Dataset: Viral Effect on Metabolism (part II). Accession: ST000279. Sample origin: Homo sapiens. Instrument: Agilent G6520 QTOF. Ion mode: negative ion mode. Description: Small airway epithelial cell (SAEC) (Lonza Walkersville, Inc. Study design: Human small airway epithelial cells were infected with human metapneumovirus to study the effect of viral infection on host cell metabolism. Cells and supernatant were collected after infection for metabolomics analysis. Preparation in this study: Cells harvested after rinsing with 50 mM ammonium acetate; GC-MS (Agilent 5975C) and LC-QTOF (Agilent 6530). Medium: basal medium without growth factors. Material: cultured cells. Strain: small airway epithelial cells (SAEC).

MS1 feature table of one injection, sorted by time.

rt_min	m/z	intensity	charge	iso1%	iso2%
7.46	435.114	1.4e3	-	-	-
7.48	833.239	1.9e3	1	43	-
7.48	287.100	1.9e3	-	-	-
7.48	156.027	1.4e3	-	-	-
7.50	365.263	1.5e3	-	-	-
7.53	519.118	3.7e3	-	-	-
7.55	202.055	1.5e3	-	-	-
7.56	242.075	3.3e3	-	-	-
7.56	985.317	1.6e3	1	43	-
7.56	426.156	1.3e3	-	-	-
7.58	74.025	3.0e3	-	-	-
7.58	225.001	1.6e3	-	-	-
7.58	359.072	1.5e3	-	-	-
7.58	221.053	1.2e3	-	-	-
7.60	330.108	2.7e3	-	-	-
7.61	687.170	2.1e3	1	39	-
7.63	117.058	1.8e3	-	-	-
7.63	818.267	1.3e3	-	-	-
7.65	144.996	2.4e3	-	-	-
7.65	220.065	1.4e3	-	-	-
7.66	839.247	2.8e3	-	-	-
7.66	130.993	2.7e3	-	-	-
7.66	330.112	2.4e3	-	-	-
7.66	288.982	1.7e3	-	-	-
7.68	650.217	2.9e3	1	28	-
7.68	229.049	1.8e3	-	-	-
7.68	255.027	1.4e3	-	-	-
7.68	1007.299	1.3e3	1	51	-
7.68	435.113	1.3e3	-	-	-
7.68	855.220	1.2e3	-	-	-
7.70	817.265	3.8e3	-	-	-
7.70	401.096	1.9e3	-	-	-
7.70	563.106	1.3e3	-	-	-
7.70	569.146	1.2e3	-	-	-
7.71	285.039	2.5e3	-	-	-
7.71	365.083	1.9e3	-	-	-
7.71	405.067	1.3e3	-	-	-
7.71	132.011	1.2e3	-	-	-
7.71	192.069	1.2e3	-	-	-
7.73	709.163	1.8e3	-	-	-
7.73	365.265	1.6e3	-	-	-
7.73	117.059	1.3e3	-	-	-
7.73	476.133	1.2e3	-	-	-
7.75	116.963	2.1e3	-	-	-
7.75	221.053	2.0e3	-	-	-
7.75	341.009	1.5e3	-	-	-
7.75	923.231	1.3e3	1	54	-
7.75	264.053	1.3e3	-	-	-
7.75	129.089	1.2e3	-	-	-
7.76	344.098	2.5e3	-	-	-
7.76	337.234	2.5e3	-	-	-
7.76	325.184	2.3e3	-	-	-
7.76	311.167	2.0e3	-	-	-
7.76	394.975	1.9e3	-	-	-
7.76	122.967	1.7e3	-	-	-
7.76	430.984	1.7e3	-	-	-
7.76	882.997	1.5e3	-	-	-
7.76	347.011	1.5e3	-	-	-
7.76	140.032	1.4e3	-	-	-
7.76	339.197	1.4e3	-	-	-
7.76	411.082	1.2e3	-	-	-
7.78	547.118	3.6e3	-	-	-
7.78	308.084	2.1e3	-	-	-
7.78	378.972	1.7e3	-	-	-
7.78	777.161	1.5e3	1	37	-
7.78	293.178	1.4e3	-	-	-
7.78	1091.281	1.2e3	-	-	-
7.80	693.177	3.9e3	1	23	-
7.80	526.129	1.8e3	1	37	-
7.80	341.012	1.3e3	-	-	-
7.81	463.040	3.2e3	-	-	-
7.81	285.034	2.0e3	-	-	-
7.81	188.939	2.0e3	-	-	-
7.81	419.087	1.7e3	-	-	-
7.83	358.079	2.6e3	-	-	-
7.83	344.093	2.3e3	-	-	-
7.83	454.151	1.4e3	-	-	-
7.83	366.074	1.2e3	-	-	-
7.85	395.112	3.1e3	1	24	-
7.85	417.094	1.8e3	-	-	-
7.85	631.091	1.7e3	-	-	-
7.85	503.032	1.5e3	-	-	-
7.85	415.109	1.5e3	-	-	-
7.86	729.154	2.1e3	-	-	-
7.86	150.018	1.8e3	-	-	-
7.86	875.223	1.3e3	-	-	-
7.88	289.067	3.1e3	-	-	-
7.88	313.000	2.9e3	-	-	-
7.88	707.171	2.8e3	1	27	-
7.88	269.247	1.7e3	-	-	-
7.88	417.089	1.7e3	-	-	-
7.88	291.099	1.2e3	-	-	-
7.90	251.071	2.2e3	-	-	-
7.90	401.086	1.4e3	-	-	-
7.90	444.980	1.4e3	-	-	-
7.90	490.161	1.3e3	-	-	-
7.90	512.142	1.3e3	-	-	-
7.90	667.066	1.2e3	-	-	-
7.91	494.966	1.3e3	-	-	-
7.91	119.135	1.3e3	-	-	-
7.93	583.085	2.5e3	1	28	52
7.93	387.047	1.9e3	-	-	-
7.93	200.054	1.4e3	-	-	-
7.93	520.994	1.4e3	-	-	-
7.93	339.048	1.3e3	-	-	-
7.93	394.057	1.2e3	-	-	-
7.95	521.001	1.3e3	-	-	-
7.96	330.973	3.8e3	-	-	-
7.96	228.067	3.7e3	-	-	-
7.96	272.085	3.1e3	-	-	-
7.96	395.047	3.1e3	-	-	-
7.96	599.075	2.8e3	1	30	28
7.96	455.026	2.2e3	-	-	-
7.96	490.166	1.1e3	-	-	-
7.98	331.051	2.9e3	-	-	-
7.98	425.123	1.8e3	-	-	-
7.98	765.131	1.7e3	-	-	-
7.98	301.039	1.6e3	-	-	-
7.98	621.059	1.5e3	-	-	-
7.98	767.125	1.4e3	-	-	-
8.00	619.061	2.1e3	-	-	-
8.00	444.989	1.8e3	-	-	-
8.00	198.966	1.5e3	-	-	-
8.00	339.055	1.3e3	-	-	-
8.00	679.018	1.3e3	-	-	-
8.00	447.105	1.2e3	-	-	-
8.00	125.001	1.2e3	-	-	-
8.01	279.056	3.2e3	-	-	-
8.01	823.087	1.2e3	-	-	-
8.01	402.053	1.2e3	-	-	-
8.01	530.965	1.1e3	-	-	-
8.03	265.002	3.4e3	-	-	-
8.03	472.991	2.2e3	-	-	-
8.03	233.001	2.1e3	-	-	-
8.03	342.915	1.5e3	-	-	-
8.03	474.988	1.5e3	-	-	-
8.03	825.086	1.3e3	-	-	-
8.05	265.005	3.4e3	-	-	-
8.05	180.999	2.8e3	-	-	-
8.05	453.008	2.4e3	-	-	-
8.05	380.071	2.1e3	-	-	-
8.05	417.030	1.7e3	-	-	-
8.06	677.022	1.3e3	-	-	-
8.10	451.011	3.8e3	-	-	-
8.10	337.016	1.4e3	-	-	-
8.10	183.012	1.4e3	-	-	-
8.10	453.063	1.3e3	-	-	-
8.11	714.994	2.7e3	1	38	-
8.11	510.969	2.2e3	-	-	-
8.11	154.943	1.5e3	-	-	-
8.11	161.997	1.2e3	-	-	-
8.13	941.004	1.8e3	1	31	57
8.13	883.034	1.6e3	-	-	-
8.13	287.100	1.2e3	-	-	-
8.15	655.037	3.2e3	1	27	91
8.15	881.028	1.8e3	-	-	-
8.15	433.024	1.7e3	-	-	-
8.15	323.112	1.6e3	-	-	-
8.15	347.007	1.5e3	-	-	-
8.15	325.185	1.2e3	-	-	-
8.16	508.970	2.1e3	-	-	-
8.16	998.970	1.5e3	-	-	-
8.16	258.072	1.5e3	-	-	-
8.16	659.033	1.2e3	-	-	-
8.18	772.953	2.9e3	-	-	-
8.18	444.982	1.6e3	-	-	-
8.20	331.049	2.6e3	-	-	-
8.20	830.912	2.5e3	-	-	-
8.20	774.950	2.0e3	-	-	-
8.20	716.991	1.7e3	-	-	-
8.20	438.029	1.5e3	-	-	-
8.20	331.106	1.4e3	-	-	-
8.21	315.033	2.3e3	-	-	-
8.21	251.070	1.5e3	-	-	-
8.21	530.957	1.4e3	-	-	-
8.21	417.095	1.3e3	-	-	-
8.23	322.945	2.8e3	-	-	-
8.23	712.997	2.4e3	-	-	-
8.23	388.925	1.4e3	-	-	-
8.23	666.856	1.4e3	-	-	-
8.23	1056.922	1.3e3	-	-	-
8.23	119.135	1.3e3	-	-	-
8.23	175.162	1.1e3	-	-	-
8.25	606.899	3.5e3	-	-	-
8.25	248.045	2.0e3	-	-	-
8.25	770.954	1.8e3	-	-	-
8.25	568.927	1.6e3	-	-	-
8.25	566.928	1.3e3	-	-	-
8.26	602.903	3.2e3	-	-	-
8.26	285.024	3.2e3	-	-	-
8.26	720.819	2.1e3	-	-	-
8.26	832.909	2.1e3	-	-	-
8.26	888.873	1.9e3	-	-	-
8.26	345.086	1.8e3	-	-	-
8.26	828.915	1.3e3	-	-	-
8.26	1000.960	1.3e3	-	-	-
8.26	456.834	1.2e3	-	-	-
8.26	358.135	1.1e3	-	-	-
8.28	548.940	3.7e3	-	-	-
8.28	284.958	3.0e3	-	-	-
